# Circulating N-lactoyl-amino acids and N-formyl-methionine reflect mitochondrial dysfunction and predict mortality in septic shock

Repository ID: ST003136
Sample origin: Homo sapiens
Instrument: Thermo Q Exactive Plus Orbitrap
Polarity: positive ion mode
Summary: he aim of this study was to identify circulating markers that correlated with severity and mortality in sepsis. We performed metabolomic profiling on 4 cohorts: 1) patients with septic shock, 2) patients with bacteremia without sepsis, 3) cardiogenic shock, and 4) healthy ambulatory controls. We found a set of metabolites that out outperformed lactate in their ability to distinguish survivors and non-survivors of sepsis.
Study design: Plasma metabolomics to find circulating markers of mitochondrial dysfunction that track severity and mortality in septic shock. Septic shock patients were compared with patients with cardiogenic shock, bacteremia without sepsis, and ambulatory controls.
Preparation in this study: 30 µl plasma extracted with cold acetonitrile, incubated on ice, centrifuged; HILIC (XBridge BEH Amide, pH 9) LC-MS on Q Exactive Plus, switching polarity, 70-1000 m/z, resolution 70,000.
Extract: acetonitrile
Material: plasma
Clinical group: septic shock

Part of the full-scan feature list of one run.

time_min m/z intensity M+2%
4.98 358.161 1.7e6 -
4.98 299.154 1.2e6 -
4.98 205.121 9.9e5 -
4.98 70.065 8.8e5 -
4.98 608.312 8.1e5 -
4.98 206.136 5.6e5 -
4.98 208.139 4.1e5 -
4.98 497.081 4.0e5 -
4.98 699.162 3.5e5 -
4.98 633.164 3.4e5 -
4.98 344.097 2.7e5 -
4.98 100.112 2.1e5 -
4.98 199.001 1.8e5 -
4.98 126.091 1.5e5 -
4.98 74.060 1.2e5 -
5.00 251.137 1.7e6 -
5.00 230.152 1.6e6 -
5.00 146.081 1.4e6 -
5.00 457.182 1.3e6 -
5.00 84.081 7.7e5 -
5.00 504.219 6.9e5 -
5.00 372.066 3.4e5 -
5.00 104.992 2.5e5 -
5.00 288.180 2.2e5 -
5.00 388.233 1.9e5 -
5.02 266.102 2.1e6 -
5.02 525.176 2.0e6 -
5.02 163.048 5.2e5 -
5.02 290.160 4.3e5 -
5.02 144.066 2.9e5 -
5.02 106.065 1.9e5 -
5.02 456.151 1.3e5 -
5.04 623.213 1.9e6 -
5.04 228.087 1.8e6 -
5.04 233.113 1.5e6 -
5.04 224.113 1.5e6 -
5.04 260.149 1.4e6 -
5.04 84.081 1.3e6 -
5.04 120.102 1.1e6 -
5.04 175.108 1.1e6 -
